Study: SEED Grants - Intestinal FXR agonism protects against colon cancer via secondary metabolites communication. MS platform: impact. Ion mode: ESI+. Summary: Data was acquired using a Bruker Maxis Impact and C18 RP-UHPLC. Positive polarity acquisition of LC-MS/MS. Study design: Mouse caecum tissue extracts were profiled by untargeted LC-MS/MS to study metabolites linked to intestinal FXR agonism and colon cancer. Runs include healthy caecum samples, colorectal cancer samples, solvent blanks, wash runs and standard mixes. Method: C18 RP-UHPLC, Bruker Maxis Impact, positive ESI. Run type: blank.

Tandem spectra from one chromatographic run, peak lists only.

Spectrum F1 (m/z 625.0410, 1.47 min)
Mz <- c(269.9373, 287.9478, 329.9564, 331.9544, 351.9612, 353.9528, 393.9676, 413.9785, 415.9695, 455.9863, 457.9816, 475.9944, 477.9880, 478.9930, 540.0049, 541.0065, 558.0160, 622.0289, 623.0320)
h <- c(11, 10, 12, 15, 16, 10, 35, 27, 19, 22, 14, 31, 47, 12, 134, 45, 44, 999, 343)

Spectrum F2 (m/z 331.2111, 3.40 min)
Mz <- c(105.0334, 106.0351, 140.9571, 149.0565, 150.0625, 161.1312, 183.9197, 210.0316, 215.0550, 223.0847, 227.1379, 230.8975, 238.8960, 247.1239, 271.0439, 271.2122, 288.0818, 295.1931, 313.1996, 314.2079, 329.1774, 331.2145)
h <- c(354, 68, 50, 811, 134, 61, 54, 50, 103, 59, 50, 61, 49, 62, 62, 55, 61, 236, 205, 90, 61, 999)

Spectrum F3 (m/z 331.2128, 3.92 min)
Mz <- c(105.0333, 125.0516, 149.0585, 151.0695, 251.1933, 262.1310, 273.1714, 283.0045, 290.2473, 295.1976, 313.2074, 314.2146, 329.1913, 331.2118)
h <- c(246, 40, 204, 40, 35, 45, 45, 44, 42, 206, 168, 56, 141, 999)

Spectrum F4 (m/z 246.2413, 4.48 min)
Mz <- c(106.0835, 106.1392, 165.0402, 202.2108, 216.0891, 228.2373, 229.2356, 246.2408)
h <- c(53, 87, 50, 101, 54, 168, 53, 999)

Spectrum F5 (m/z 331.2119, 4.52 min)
Mz <- c(105.0341, 107.0859, 137.0794, 149.0598, 149.0929, 164.0598, 187.1285, 199.0407, 207.0362, 212.1037, 215.0332, 233.0669, 239.1671, 267.0835, 295.1980, 296.2003, 311.2581, 313.1983, 315.0307, 331.2131)
h <- c(310, 58, 55, 823, 103, 67, 59, 57, 55, 77, 58, 55, 70, 54, 104, 57, 64, 248, 62, 999)

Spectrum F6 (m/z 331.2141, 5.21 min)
Mz <- c(105.0343, 140.9340, 149.0205, 149.0614, 159.1106, 187.1342, 191.0047, 201.0469, 210.0738, 211.9298, 222.1346, 223.1437, 235.1564, 246.0062, 259.0805, 266.9006, 277.1921, 287.1507, 295.1862, 296.1963, 299.1604, 313.2031, 314.2138, 329.1895, 329.2275, 331.2125)
h <- c(197, 57, 55, 487, 48, 46, 52, 51, 51, 50, 48, 56, 46, 60, 64, 59, 62, 49, 89, 118, 63, 86, 63, 103, 86, 999)

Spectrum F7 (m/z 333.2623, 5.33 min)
Mz <- c(70.9776, 81.0608, 105.0330, 110.9727, 149.0596, 167.0195, 173.1355, 177.0529, 179.1454, 187.1064, 187.1297, 201.1496, 209.0754, 217.0997, 222.0367, 252.1322, 272.1536, 313.2055, 314.1990, 331.2116)
h <- c(56, 64, 278, 58, 538, 63, 86, 61, 62, 61, 52, 59, 85, 68, 57, 59, 66, 169, 60, 999)

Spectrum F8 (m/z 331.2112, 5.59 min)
Mz <- c(105.0325, 105.0637, 118.9908, 133.0982, 149.0166, 149.0589, 151.0318, 161.0156, 175.0290, 187.1118, 188.1878, 194.9732, 208.9812, 209.0252, 215.0603, 219.1757, 229.0180, 236.8787, 256.9564, 295.1972, 300.9889, 303.1440, 313.2003, 329.1886, 331.2130)
h <- c(86, 58, 44, 36, 37, 192, 49, 48, 48, 77, 36, 56, 36, 38, 40, 48, 48, 53, 41, 114, 44, 44, 232, 104, 999)

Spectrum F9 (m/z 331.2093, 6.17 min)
Mz <- c(105.0325, 127.0020, 137.1009, 149.0584, 150.0627, 155.0437, 159.0653, 164.9961, 177.0418, 221.1340, 227.1121, 259.0624, 261.1365, 283.0474, 295.1915, 303.1779, 305.8231, 307.0054, 313.2100, 313.2718, 314.2110, 329.1880, 331.2114)
h <- c(104, 39, 42, 150, 40, 44, 44, 42, 42, 42, 44, 39, 48, 52, 107, 41, 43, 40, 85, 51, 40, 87, 999)

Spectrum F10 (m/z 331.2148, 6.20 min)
Mz <- c(105.0333, 149.0588, 150.0128, 155.0194, 162.0264, 165.1666, 203.0582, 225.0575, 243.1301, 256.0418, 264.9948, 277.2148, 295.1906, 313.2060, 314.2000, 331.2125)
h <- c(153, 115, 46, 54, 60, 48, 59, 53, 46, 49, 73, 50, 204, 333, 71, 999)

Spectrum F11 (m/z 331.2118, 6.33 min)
Mz <- c(105.0335, 149.0034, 149.0596, 202.7950, 204.0414, 215.0934, 233.1816, 255.0554, 267.1282, 275.1102, 277.2544, 290.2119, 295.1911, 296.1972, 313.2053, 329.1898, 329.2424, 331.2133)
h <- c(233, 63, 346, 63, 75, 61, 65, 71, 56, 80, 64, 54, 74, 106, 316, 129, 81, 999)

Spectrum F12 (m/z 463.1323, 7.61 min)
Mz <- c(151.0375, 153.1232, 156.9536, 161.9832, 167.0538, 200.9397, 207.0294, 208.1427, 223.0659, 224.8972, 225.0440, 226.0430, 227.0268, 281.0511, 283.0359, 285.0078, 286.0155, 287.0069, 299.0610, 300.0578, 301.0534, 302.0684, 348.2156, 365.1320, 365.7565, 371.7907, 389.2438, 417.3382, 441.1074, 461.3261)
h <- c(51, 62, 67, 49, 79, 60, 185, 62, 468, 51, 999, 138, 88, 333, 80, 55, 56, 58, 656, 212, 142, 61, 50, 62, 67, 57, 52, 54, 56, 71)

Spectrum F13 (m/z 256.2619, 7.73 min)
Mz <- c(88.0752, 102.0948, 121.0325, 126.0921, 131.0801, 143.0029, 153.0175, 167.9950, 174.1031, 193.0127, 196.1129, 200.2014, 213.1078, 222.9070, 238.1509, 241.1005, 256.2595)
h <- c(114, 54, 52, 49, 65, 50, 52, 54, 49, 48, 67, 49, 60, 60, 57, 60, 999)

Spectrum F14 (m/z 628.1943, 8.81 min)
Mz <- c(167.0541, 207.0350, 223.0627, 224.0652, 225.0408, 226.0417, 227.0378, 267.0038, 268.0002, 269.0003, 281.0510, 285.0102, 286.0094, 287.0078, 297.0786, 299.0615, 300.0618, 301.0589, 302.0727, 303.0198, 304.0282, 305.0113, 341.0159, 342.0149, 355.0685, 356.0703, 357.0674, 359.0293, 360.0249, 361.0234, 371.1006, 372.1006, 373.0797, 374.0854, 429.0880, 430.0829)
h <- c(126, 56, 463, 57, 288, 87, 62, 68, 37, 44, 117, 394, 122, 54, 53, 597, 170, 64, 25, 151, 30, 31, 66, 29, 999, 226, 159, 223, 94, 56, 130, 54, 66, 36, 71, 38)

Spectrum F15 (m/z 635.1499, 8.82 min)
Mz <- c(140.0697, 197.1674, 209.0655, 227.0445, 262.0328, 267.9970, 285.0063, 299.0467, 301.0724, 303.0480, 305.0170, 318.0958, 331.9237, 340.2598, 355.0705, 359.0632, 361.0229, 395.0567, 409.0495, 475.2224, 517.2538, 517.9958, 531.2287, 559.7199, 602.9440, 623.0336, 633.1483, 633.5404, 635.1477)
h <- c(23, 20, 21, 25, 28, 19, 30, 20, 41, 31, 33, 24, 22, 21, 27, 22, 45, 20, 19, 24, 28, 19, 24, 19, 21, 21, 999, 19, 430)

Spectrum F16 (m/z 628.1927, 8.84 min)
Mz <- c(147.0688, 149.0101, 149.1425, 167.0527, 223.0643, 224.0662, 225.0424, 226.0369, 227.0353, 248.9117, 267.0012, 268.9890, 281.0483, 285.0075, 286.0090, 296.3107, 297.0889, 299.0577, 300.0662, 303.0198, 341.0123, 355.0679, 356.0651, 357.0608, 359.0304, 360.0333, 361.0143, 371.1053, 372.1120, 373.0810, 374.0793, 430.0901, 481.1323, 489.6507, 622.0229, 623.0501)
h <- c(69, 74, 66, 165, 613, 90, 321, 85, 125, 70, 234, 93, 255, 367, 214, 74, 79, 832, 129, 209, 184, 999, 242, 181, 322, 265, 115, 230, 95, 181, 69, 95, 70, 64, 106, 69)

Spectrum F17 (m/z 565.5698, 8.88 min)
Mz <- c(184.0995, 196.1152, 197.0784, 205.1042, 235.0961, 235.9799, 246.8782, 281.2928, 282.2783, 283.2818, 284.2836, 299.3033, 300.9037, 301.3086, 309.3212, 310.3100, 311.3154, 312.3386, 327.3394, 369.1614, 562.4716)
h <- c(65, 51, 49, 54, 60, 91, 66, 312, 999, 262, 52, 176, 54, 53, 82, 902, 402, 60, 251, 62, 73)

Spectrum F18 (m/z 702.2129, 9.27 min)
Mz <- c(147.0653, 149.0437, 167.0534, 207.0343, 223.0621, 224.0612, 225.0416, 226.0383, 227.0261, 267.0013, 268.9711, 281.0497, 285.0100, 286.0126, 287.0068, 297.0793, 298.0779, 299.0636, 300.0607, 301.0586, 303.0156, 319.1020, 341.0196, 355.0700, 356.0729, 357.0652, 359.0265, 360.0270, 361.0197, 371.1047, 372.1055, 373.0783, 429.0887, 430.0916, 431.0818, 445.1110)
h <- c(61, 172, 103, 56, 524, 92, 248, 62, 46, 91, 59, 190, 248, 121, 85, 136, 50, 599, 68, 99, 162, 52, 268, 999, 563, 360, 746, 91, 90, 223, 76, 109, 223, 94, 47, 88)

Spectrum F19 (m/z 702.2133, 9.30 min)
Mz <- c(167.0566, 168.0560, 223.0635, 224.0640, 225.0419, 227.0395, 239.0922, 266.9961, 267.9952, 268.9772, 281.0490, 283.0457, 285.0095, 286.0058, 287.0107, 297.0821, 299.0598, 300.0616, 301.0558, 303.0174, 341.0152, 342.0183, 355.0679, 356.0715, 357.0645, 358.0682, 359.0269, 360.0316, 361.0252, 371.0987, 373.0830, 374.0773, 429.0850, 430.0883, 431.0885, 445.1168)
h <- c(202, 53, 568, 88, 186, 43, 54, 112, 67, 76, 140, 38, 311, 76, 61, 139, 608, 217, 92, 135, 153, 64, 999, 384, 210, 42, 612, 208, 120, 168, 138, 72, 174, 107, 75, 59)

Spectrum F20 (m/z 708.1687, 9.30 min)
Mz <- c(209.0010, 223.0640, 224.0617, 225.0484, 226.0444, 227.0386, 284.8184, 287.0045, 288.0056, 299.0544, 300.0674, 301.0539, 303.0173, 303.0622, 332.1001, 344.0106, 345.0174, 355.0659, 356.0714, 357.0624, 358.0666, 359.0644, 361.0256, 363.0317, 373.0955, 374.0917, 377.0938, 396.0143, 398.7287, 421.2456, 430.0975, 432.0948, 536.8251, 613.4717, 644.4912, 708.1670)
h <- c(53, 79, 87, 138, 62, 121, 71, 204, 66, 177, 146, 102, 136, 66, 64, 69, 77, 118, 145, 62, 194, 115, 186, 55, 45, 48, 47, 43, 53, 52, 108, 99, 45, 47, 43, 999)

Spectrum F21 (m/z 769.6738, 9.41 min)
Mz <- c(104.1096, 139.0670, 164.9842, 169.0295, 178.9998, 195.0004, 198.0101, 198.9897, 213.0058, 216.0233, 216.9969, 228.9990, 229.9974, 231.0142, 231.1766, 232.9945, 247.0078, 248.0066, 249.0017, 251.1129, 281.1023, 287.0768, 295.0072, 297.2542, 299.0847, 301.0910, 347.9876, 435.2823, 436.2807, 450.8424, 507.2695, 519.3660, 546.6272, 765.5086, 767.1496, 769.6711)
h <- c(75, 69, 55, 69, 137, 76, 59, 56, 161, 54, 86, 210, 62, 239, 60, 77, 370, 191, 76, 62, 114, 61, 102, 73, 68, 87, 60, 64, 64, 58, 64, 64, 73, 77, 71, 999)

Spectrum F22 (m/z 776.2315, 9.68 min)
Mz <- c(149.0462, 167.0540, 223.0617, 224.0635, 225.0412, 226.0433, 239.0934, 266.9990, 281.0505, 285.0074, 286.0086, 297.0826, 299.0606, 300.0615, 301.0596, 303.0182, 341.0173, 355.0689, 356.0685, 357.0672, 359.0274, 360.0274, 361.0254, 371.0988, 372.1006, 373.0811, 374.0799, 375.0803, 415.0351, 429.0867, 430.0867, 431.0849, 445.1197, 446.1225, 447.1129, 503.1074)
h <- c(37, 106, 332, 61, 136, 29, 37, 43, 116, 202, 45, 99, 485, 139, 45, 71, 140, 999, 258, 138, 426, 138, 47, 287, 99, 99, 59, 33, 37, 266, 77, 57, 80, 44, 33, 34)

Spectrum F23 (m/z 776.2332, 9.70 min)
Mz <- c(149.0452, 167.0549, 223.0617, 224.0613, 225.0430, 239.0940, 266.9985, 268.9756, 281.0498, 282.0475, 285.0095, 286.0084, 287.0087, 297.0863, 299.0607, 300.0629, 301.0608, 303.0198, 341.0167, 342.0138, 355.0692, 356.0722, 357.0686, 359.0277, 360.0264, 361.0273, 371.0997, 372.1030, 373.0818, 374.0761, 375.0768, 415.0354, 429.0882, 430.0917, 431.0899, 445.1169)
h <- c(57, 160, 430, 97, 172, 64, 46, 46, 120, 34, 279, 99, 58, 67, 494, 130, 92, 108, 134, 30, 999, 290, 161, 467, 133, 61, 287, 79, 128, 32, 36, 39, 226, 55, 40, 55)

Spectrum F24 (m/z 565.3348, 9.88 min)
Mz <- c(169.0428, 179.1090, 196.8724, 225.1078, 277.1011, 281.2838, 282.2779, 283.2695, 309.3308, 310.3049, 311.3147, 327.3438, 328.3396, 337.1126, 337.1346, 507.3226, 562.4119, 563.3126, 565.3333)
h <- c(53, 79, 74, 57, 60, 85, 450, 74, 92, 489, 160, 56, 64, 53, 64, 228, 81, 63, 999)

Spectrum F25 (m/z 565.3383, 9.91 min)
Mz <- c(121.0627, 248.0093, 282.2772, 283.2581, 283.2850, 286.0951, 299.3019, 309.3325, 309.3721, 310.3097, 327.3360, 337.1024, 432.9670, 515.4470, 522.2992, 545.2855, 563.3803, 565.3345)
h <- c(66, 52, 424, 90, 94, 73, 127, 105, 52, 723, 86, 88, 64, 65, 58, 55, 107, 999)

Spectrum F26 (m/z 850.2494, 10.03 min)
Mz <- c(223.0641, 224.0657, 225.0459, 226.0399, 239.0942, 266.9983, 268.9775, 281.0484, 285.0103, 297.0810, 299.0623, 300.0613, 301.0565, 303.0142, 304.0184, 305.0115, 341.0175, 355.0679, 356.0692, 357.0657, 359.0276, 360.0253, 361.0273, 371.0994, 372.1014, 373.0857, 374.0998, 375.0765, 415.0398, 429.0877, 430.0889, 431.0877, 445.1176, 446.1190, 503.0996, 807.9882)
h <- c(145, 99, 93, 36, 113, 88, 50, 153, 268, 40, 539, 119, 54, 43, 34, 38, 97, 999, 236, 209, 381, 79, 113, 502, 97, 177, 52, 46, 79, 281, 114, 76, 89, 47, 45, 69)

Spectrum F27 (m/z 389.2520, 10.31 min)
Mz <- c(107.9627, 149.0113, 177.0910, 202.8966, 207.0318, 222.1250, 245.0702, 282.1308, 321.1585, 332.9924, 353.2713, 387.2361, 387.2758, 387.3761, 389.2498)
h <- c(57, 81, 61, 60, 61, 54, 53, 69, 69, 63, 63, 329, 219, 59, 999)

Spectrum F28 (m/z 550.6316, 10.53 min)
Mz <- c(102.0592, 175.0168, 298.3503, 300.0999, 344.8127, 380.2300, 547.3979)
h <- c(542, 481, 381, 371, 385, 366, 999)

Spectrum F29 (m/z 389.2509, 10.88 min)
Mz <- c(227.0561, 317.1962, 341.1950, 387.2332, 387.2667, 389.2511)
h <- c(56, 48, 53, 325, 272, 999)

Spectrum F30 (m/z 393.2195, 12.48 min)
Mz <- c(128.9611, 142.9429, 149.0323, 151.0165, 165.0386, 179.0481, 198.9975, 209.0173, 213.0154, 236.8756, 241.0639, 241.0887, 247.0600, 254.0907, 255.1228, 257.0827, 271.0977, 272.7908, 280.8477, 281.1050, 291.1292, 305.1226, 307.1344, 309.1505, 310.1507, 311.1668, 325.1442, 326.1575, 327.1605, 328.1668, 329.1768, 330.1784, 347.1860, 348.1916, 365.1969, 366.2013)
h <- c(61, 43, 57, 53, 54, 51, 52, 48, 42, 63, 45, 42, 56, 46, 47, 79, 55, 43, 48, 42, 62, 46, 439, 453, 73, 252, 482, 88, 999, 67, 359, 79, 917, 102, 256, 76)

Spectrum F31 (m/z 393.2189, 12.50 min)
Mz <- c(100.9705, 131.9754, 136.9532, 144.9922, 149.0206, 160.9906, 189.0289, 207.0776, 223.0461, 255.0788, 271.0955, 277.1027, 281.1063, 283.1010, 295.1204, 299.1318, 305.1265, 307.1345, 308.1402, 308.7646, 308.8059, 309.1479, 310.1531, 311.1620, 312.1695, 323.1446, 325.1474, 326.1425, 327.1607, 328.1663, 329.1741, 330.1782, 345.1859, 347.1879, 348.1909, 365.1973)
h <- c(68, 60, 56, 56, 73, 73, 62, 73, 62, 90, 115, 56, 91, 68, 72, 104, 56, 366, 59, 52, 54, 349, 77, 392, 97, 62, 297, 73, 999, 74, 290, 83, 53, 930, 131, 244)
